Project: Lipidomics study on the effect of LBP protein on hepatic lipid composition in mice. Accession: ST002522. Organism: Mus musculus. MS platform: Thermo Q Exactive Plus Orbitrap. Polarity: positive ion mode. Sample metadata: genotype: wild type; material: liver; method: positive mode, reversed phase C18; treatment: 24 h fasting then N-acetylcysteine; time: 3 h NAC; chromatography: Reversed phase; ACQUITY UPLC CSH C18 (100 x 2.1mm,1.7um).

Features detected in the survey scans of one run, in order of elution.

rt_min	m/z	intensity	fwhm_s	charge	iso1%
16.49	936.7986	1.2e7	5	1	67
16.49	1008.8944	1.1e7	10	1	95
16.49	369.3507	9.6e6	5	-	-
16.49	962.8156	2.4e6	5	-	-
16.49	635.5440	1.1e6	11	-	-
16.49	765.5759	1.1e6	11	-	-
16.49	658.5409	9.2e5	14	-	-
16.49	680.4808	9.1e5	12	-	-
16.49	812.6538	6.6e5	8	-	-
16.49	283.2052	6.5e5	11	-	-
16.51	906.7891	1.1e7	4	1	64
16.51	994.8785	1.1e7	10	1	74
16.51	932.8037	8.5e6	4	1	72
16.51	231.1963	6.9e6	9	2	24
16.51	1000.8317	6.2e6	5	1	60
16.51	906.8439	5.6e6	4	1	52
16.51	231.4471	4.4e6	9	-	-
16.51	981.8648	3.9e6	8	-	-
16.51	945.7280	3.9e6	8	1	70
16.51	231.2037	3.8e6	9	-	-
16.51	965.8266	3.4e6	8	1	98
16.51	925.6927	3.1e6	6	-	-
16.51	880.8206	3.1e6	16	-	-
16.51	231.4545	2.2e6	9	-	-
16.51	523.4499	1.8e6	8	-	-
16.51	958.8200	1.4e6	5	-	-
16.51	267.2101	1.2e6	7	-	-
16.51	1011.9043	1.1e6	7	-	-
16.53	918.8465	8.5e6	5	1	66
16.53	853.7258	7.0e6	5	1	54
16.53	549.4870	5.0e6	4	-	-
16.53	934.8684	2.3e6	3	-	-
16.53	383.3301	9.7e5	28	-	-
16.54	750.7326	8.2e6	7	1	57
16.54	931.8456	7.9e6	14	-	-
16.54	733.7058	4.0e6	7	-	-
16.56	857.7595	1.2e7	5	1	43
16.56	802.7633	1.1e7	9	1	51
16.56	551.5025	9.0e6	4	1	40
16.56	212.1889	7.2e6	7	-	-
